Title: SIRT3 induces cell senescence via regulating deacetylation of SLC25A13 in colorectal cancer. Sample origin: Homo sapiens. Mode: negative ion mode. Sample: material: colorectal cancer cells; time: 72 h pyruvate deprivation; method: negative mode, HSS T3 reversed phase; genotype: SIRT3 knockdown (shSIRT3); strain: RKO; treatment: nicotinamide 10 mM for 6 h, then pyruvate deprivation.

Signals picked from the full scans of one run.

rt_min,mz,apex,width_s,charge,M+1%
2.70,96.9677,4.3e6,7,-,-
2.75,197.8063,4.1e6,18,1,3
2.75,195.8092,3.0e6,19,-,-
2.76,112.9837,3.4e6,61,-,-
2.80,89.0226,2.5e7,6,-,-
2.80,88.9861,1.6e7,8,-,-
2.80,362.0493,8.2e6,22,1,11
2.90,187.8593,3.2e6,31,1,3
2.91,347.0383,2.9e6,36,-,-
2.98,88.9862,1.7e7,13,-,-
3.05,117.0174,1.8e7,21,1,4
3.16,606.0722,7.6e7,88,1,20
3.20,96.9677,3.2e6,19,-,-
3.20,130.0491,3.2e6,11,-,-
3.21,276.0164,4.8e6,30,1,10
3.25,88.9862,1.7e7,6,-,-
3.26,323.0272,2.8e6,51,-,-
3.26,130.0854,2.6e6,23,1,7
3.28,130.0491,3.0e6,5,-,-
3.31,88.9861,2.0e7,5,-,-
3.38,111.0180,4.5e6,11,-,-
3.41,342.0944,3.1e6,41,-,-
3.43,180.0649,6.4e6,27,1,9
3.45,89.0225,3.0e7,7,-,-
3.45,130.0490,4.4e6,15,1,6
3.54,96.9677,2.6e6,22,-,-
3.56,197.8063,2.5e6,26,-,-
3.63,88.9861,1.8e7,11,-,-
3.73,611.1420,1.1e7,19,1,24
3.74,405.8990,3.9e6,39,-,-
3.78,111.0180,5.5e6,8,-,-
3.79,89.0225,2.4e7,12,-,-
3.79,87.0069,3.8e6,6,-,-
3.81,88.9861,1.8e7,14,-,-
3.84,88.9862,1.7e7,7,-,-
3.87,89.0225,2.7e7,6,1,3
3.89,88.9861,1.9e7,10,-,-
3.90,403.9020,4.2e6,39,1,12
3.90,110.0228,3.6e6,23,-,-
3.94,111.0180,6.8e6,9,-,-
